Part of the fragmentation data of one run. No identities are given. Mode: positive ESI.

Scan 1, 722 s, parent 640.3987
(108.0760 52) | (122.0952 63) | (184.1168 56) | (226.9520 100) | (236.9920 56) | (265.9619 49) | (301.1751 73) | (314.9861 51) | (369.8888 49) | (469.8988 55) | (553.2963 74) | (569.3167 66) | (570.3151 64) | (638.6788 70)

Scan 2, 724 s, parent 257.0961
(71.8837 10) | (146.1823 8) | (159.0987 6) | (227.1329 8) | (240.2633 7) | (255.0516 9) | (255.1230 5) | (255.1820 13) | (257.0981 100)

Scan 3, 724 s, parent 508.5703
(254.2861 80) | (256.2596 60) | (270.2815 57) | (270.3188 69) | (304.9741 87) | (332.0389 57) | (437.2478 67) | (438.2308 63) | (441.2946 83) | (456.8578 54) | (485.9538 58) | (492.5441 69) | (505.5326 87) | (506.5618 100)

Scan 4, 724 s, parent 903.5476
(158.9653 25) | (226.9514 100) | (258.0769 9) | (265.9636 19) | (359.1997 9) | (362.9241 37) | (430.9084 18) | (634.6912 9) | (634.8778 31) | (647.4605 10) | (653.7809 9) | (669.4510 12) | (702.8776 18) | (770.8754 20)

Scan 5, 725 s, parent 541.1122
(130.0091 48) | (226.9513 48) | (265.9646 87) | (282.0582 73) | (282.3148 71) | (283.0465 63) | (336.9265 55) | (494.5535 47) | (537.5684 52) | (537.6156 53) | (538.5844 100) | (539.2715 59) | (539.3150 90) | (539.5436 49)

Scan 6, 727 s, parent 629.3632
(108.0822 49) | (123.1045 64) | (187.0559 54) | (226.9506 62) | (257.1122 54) | (273.1455 59) | (359.2148 61) | (360.2264 48) | (430.9114 100) | (553.3565 50) | (626.3799 54) | (627.3764 98) | (627.4297 59) | (627.4813 63)

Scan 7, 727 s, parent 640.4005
(155.0677 66) | (175.0413 67) | (197.9766 67) | (226.9949 62) | (243.1161 74) | (282.3095 61) | (294.9390 62) | (401.9318 96) | (437.1682 78) | (569.3096 100) | (570.3262 94) | (638.3816 73) | (638.4151 63) | (638.6737 67)

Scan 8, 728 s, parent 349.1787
(163.1075 31) | (174.0131 27) | (196.0014 32) | (223.1310 25) | (264.0838 32) | (278.9052 33) | (281.0599 28) | (291.1587 31) | (347.1604 100) | (347.2151 24) | (347.3264 24)

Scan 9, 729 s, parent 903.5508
(158.9624 27) | (226.9510 100) | (292.9618 16) | (362.9207 23) | (430.9204 14) | (467.5323 14) | (498.9005 13) | (499.9061 14) | (519.3433 13) | (566.8834 28) | (634.8734 25) | (702.8705 14) | (770.8420 29) | (903.5565 28)

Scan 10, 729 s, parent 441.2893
(158.9662 37) | (217.0984 33) | (239.9391 33) | (254.2836 33) | (275.1066 33) | (309.0968 37) | (398.2954 35) | (406.2201 40) | (438.2344 80) | (438.4644 88) | (438.5101 100) | (439.2445 59) | (439.4992 43) | (439.7655 34)

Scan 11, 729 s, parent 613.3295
(108.0769 16) | (134.0197 9) | (288.9590 10) | (456.4998 9) | (470.7831 11) | (493.5614 9) | (501.1005 10) | (544.5331 10) | (579.7838 9) | (602.6486 9) | (609.6705 11) | (611.3444 24) | (611.6496 15) | (613.3382 100)

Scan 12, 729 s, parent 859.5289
(158.9667 17) | (226.9512 54) | (230.1181 9) | (245.9385 9) | (281.1799 11) | (353.7991 10) | (362.9309 20) | (388.2389 11) | (430.9152 15) | (466.5312 14) | (475.3500 10) | (494.5672 12) | (857.6706 13) | (859.5361 100)

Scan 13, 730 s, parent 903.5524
(158.9645 19) | (179.9437 12) | (226.9504 100) | (362.9245 28) | (362.9708 17) | (430.9097 28) | (498.8983 26) | (566.8759 24) | (634.8748 25) | (702.8587 27) | (770.8458 16) | (899.6877 15) | (900.6074 14) | (903.5620 42)

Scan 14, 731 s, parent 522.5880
(177.1169 3) | (271.3159 3) | (281.1366 2) | (320.8587 4) | (387.9409 4) | (397.6879 2) | (441.1857 2) | (455.3138 3) | (457.2911 2) | (472.8495 3) | (519.3100 3) | (520.5743 10) | (521.0713 2) | (522.5956 100)

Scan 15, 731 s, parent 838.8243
(158.9644 15) | (186.1068 9) | (226.9509 100) | (294.9441 11) | (362.9199 18) | (430.9200 26) | (498.8911 15) | (566.8881 29) | (634.8784 14) | (702.8619 27) | (770.8368 10) | (771.4869 11) | (834.5397 10) | (835.5580 11)

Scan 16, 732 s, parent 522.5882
(133.0883 2) | (270.3120 5) | (292.2539 2) | (317.8964 2) | (320.8583 2) | (380.0400 3) | (415.1006 2) | (465.5188 2) | (485.2826 3) | (485.7949 3) | (486.2916 2) | (492.5416 2) | (520.5813 31) | (522.5953 100)

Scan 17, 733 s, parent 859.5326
(138.8505 9) | (161.1184 11) | (187.1022 9) | (189.0838 9) | (226.9539 26) | (362.9218 12) | (430.9056 12) | (441.2909 9) | (466.5366 12) | (548.3536 10) | (620.4316 10) | (748.1443 9) | (823.5496 10) | (859.5387 100)

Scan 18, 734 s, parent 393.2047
(158.9619 7) | (188.9692 2) | (197.9768 1) | (209.1152 2) | (226.9509 11) | (319.0760 1) | (362.1906 2) | (373.1886 2) | (390.2543 4) | (390.3173 2) | (391.1457 2) | (391.1979 3) | (391.2495 2) | (393.2104 100)

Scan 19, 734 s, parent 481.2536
(195.0140 23) | (265.9669 25) | (282.3153 31) | (324.3235 32) | (370.3321 27) | (389.3152 25) | (433.4414 30) | (441.2947 100) | (442.2956 43) | (477.7801 30) | (478.5267 35) | (479.2433 28) | (479.2865 27) | (479.5335 42)

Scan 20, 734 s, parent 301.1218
(172.1152 8) | (187.8873 7) | (232.9849 4) | (242.0872 10) | (258.1220 6) | (285.1797 7) | (298.3180 7) | (299.1174 15) | (299.1786 8) | (299.2270 7) | (299.3674 6) | (301.1259 100)

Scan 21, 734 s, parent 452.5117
(216.9261 63) | (225.1936 68) | (242.2854 66) | (255.2871 71) | (257.0742 68) | (265.9604 64) | (314.9724 64) | (379.1796 95) | (383.1742 61) | (411.3709 69) | (419.2557 100) | (449.1862 63) | (449.2416 83) | (450.2461 69)

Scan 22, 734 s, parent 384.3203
(165.1630 8) | (167.0998 7) | (173.0722 6) | (187.1068 9) | (203.0468 8) | (203.1262 7) | (245.0692 10) | (249.9129 7) | (277.0941 6) | (311.1340 9) | (314.9689 7) | (315.1243 6) | (382.2750 11) | (384.3257 100)

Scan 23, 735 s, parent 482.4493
(213.0765 6) | (247.2077 7) | (255.1501 7) | (268.2989 10) | (311.3057 7) | (324.3330 7) | (362.9348 8) | (370.3356 23) | (371.3330 9) | (413.2455 6) | (441.2953 16) | (457.1641 6) | (480.5620 12) | (482.4547 100)

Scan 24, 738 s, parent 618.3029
(299.0286 10) | (315.0582 100) | (316.0603 18) | (317.0553 50) | (333.0680 37) | (334.0744 8) | (335.0670 19) | (521.2256 49) | (522.2303 23) | (523.2214 33) | (577.2867 58) | (578.2932 31) | (579.2871 41) | (580.2856 12)

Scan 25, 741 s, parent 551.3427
(158.9683 7) | (218.0766 7) | (256.2612 6) | (276.9448 7) | (312.1915 7) | (418.9377 8) | (453.4781 8) | (481.2622 22) | (482.2631 7) | (508.5427 100) | (509.5467 49) | (510.5470 14) | (548.5785 7) | (549.4199 10)

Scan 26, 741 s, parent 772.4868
(158.9644 23) | (226.9532 100) | (227.9550 24) | (294.9362 20) | (362.9238 17) | (430.9126 34) | (498.9032 34) | (566.8901 25) | (605.8790 11) | (634.8748 61) | (702.8640 17) | (769.4727 13) | (770.8557 22) | (772.4908 47)

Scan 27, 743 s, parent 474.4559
(177.1144 49) | (200.9547 100) | (256.1173 53) | (270.9754 76) | (280.2699 50) | (300.9634 50) | (306.9001 46) | (334.0545 50) | (337.0038 51) | (338.1338 47) | (471.3273 70) | (471.4423 68) | (472.4427 54) | (472.4942 72)

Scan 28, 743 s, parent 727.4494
(200.9419 5) | (226.9546 10) | (266.9703 7) | (284.1953 6) | (346.2185 6) | (362.9361 7) | (366.9052 5) | (617.9352 6) | (620.4660 6) | (671.4656 6) | (685.4295 19) | (686.4454 6) | (687.4452 10) | (727.4594 100)

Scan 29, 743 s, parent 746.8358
(200.9555 13) | (201.1310 13) | (226.9554 25) | (227.9544 12) | (295.0095 12) | (381.2436 12) | (525.2933 14) | (605.4178 13) | (709.3823 100) | (710.3787 26) | (711.3787 18) | (744.6096 13) | (744.8359 27) | (746.8456 90)

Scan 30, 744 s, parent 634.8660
(122.0962 9) | (158.9626 55) | (189.0481 9) | (226.9511 100) | (227.9481 12) | (271.2080 9) | (294.9363 12) | (299.3220 9) | (362.9265 67) | (363.9366 14) | (430.9131 47) | (432.9238 11) | (498.8972 25) | (569.3168 11)

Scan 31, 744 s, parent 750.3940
(129.9862 3) | (226.9509 8) | (430.9167 5) | (584.3651 3) | (621.6265 3) | (705.8452 3) | (709.3783 100) | (710.3820 62) | (711.3801 43) | (712.3827 22) | (713.3778 3) | (746.8402 10) | (747.8489 10) | (748.8638 6)

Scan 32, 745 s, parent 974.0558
(226.9517 28) | (362.9263 25) | (430.9118 12) | (466.5335 100) | (467.5388 42) | (468.5421 12) | (469.9244 8) | (523.5929 7) | (566.8894 8) | (634.8748 12) | (702.8641 24) | (770.8496 19) | (771.8292 7) | (838.8430 12)

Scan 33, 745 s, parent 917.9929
(177.1117 5) | (226.9521 23) | (362.9254 8) | (430.9147 8) | (466.5331 100) | (467.5385 33) | (468.5345 11) | (481.3792 5) | (494.5635 4) | (498.8964 6) | (552.0225 4) | (566.8865 6) | (625.7968 4) | (803.7982 4)

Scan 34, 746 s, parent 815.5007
(103.0805 28) | (226.9491 100) | (265.9506 23) | (268.9614 22) | (269.9840 23) | (312.2092 26) | (472.9027 31) | (519.3536 31) | (538.9247 24) | (672.9579 24) | (749.5776 25) | (784.0155 27) | (787.0333 31) | (799.3200 26)

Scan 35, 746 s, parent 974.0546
(226.9519 23) | (294.9431 7) | (362.9246 25) | (430.9143 19) | (466.5357 100) | (467.5372 28) | (468.5410 12) | (498.9047 8) | (499.9043 6) | (522.5969 9) | (566.8901 9) | (634.8827 9) | (770.8552 10) | (838.8350 6)

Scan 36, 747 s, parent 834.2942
(90.9765 9) | (173.0802 11) | (226.9516 100) | (259.1367 9) | (294.9368 16) | (336.2268 9) | (362.9244 53) | (430.9201 16) | (566.8870 11) | (634.8749 16) | (702.8626 47) | (703.8705 12) | (764.4288 9) | (834.2915 17)

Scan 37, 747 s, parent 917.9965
(226.9520 19) | (294.9377 7) | (342.1834 8) | (362.9264 9) | (385.8907 7) | (410.4346 7) | (433.9556 7) | (466.5329 100) | (467.5374 29) | (468.5451 8) | (490.8721 7) | (494.5710 8) | (498.8930 8) | (915.5803 8)

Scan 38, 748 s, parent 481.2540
(158.9607 56) | (209.0385 48) | (270.2783 42) | (274.2354 45) | (343.2367 38) | (414.2650 42) | (415.2471 38) | (441.2952 100) | (450.2584 46) | (461.2844 41) | (478.1844 39) | (478.3672 42) | (478.5305 38) | (479.5394 43)

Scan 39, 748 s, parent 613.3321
(108.0809 96) | (184.1952 39) | (226.9486 100) | (310.2988 45) | (320.8483 38) | (379.9160 46) | (447.9133 74) | (481.2601 43) | (521.5928 45) | (610.3107 40) | (610.3860 52) | (610.6500 56) | (611.3408 80) | (611.4323 40)

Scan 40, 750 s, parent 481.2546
(184.8788 6) | (226.9519 7) | (298.1659 7) | (345.2263 6) | (362.7308 10) | (425.2131 7) | (436.4869 7) | (441.2960 10) | (441.3320 7) | (446.2753 8) | (478.5190 14) | (479.4023 7) | (479.5376 7) | (481.2617 100)

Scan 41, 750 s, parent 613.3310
(108.0824 9) | (122.1002 11) | (129.9898 9) | (135.0099 10) | (282.2689 9) | (282.3124 9) | (283.2663 10) | (283.3161 10) | (336.9267 10) | (481.2959 13) | (487.0723 10) | (611.3130 10) | (611.3965 10) | (613.3371 100)

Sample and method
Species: Cyanobacteria
Mass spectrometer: maXis
Preparation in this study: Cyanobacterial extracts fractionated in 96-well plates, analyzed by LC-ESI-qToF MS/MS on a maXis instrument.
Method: LC-ESI-qToF MS/MS, maXis
Project: Cyanobacteria
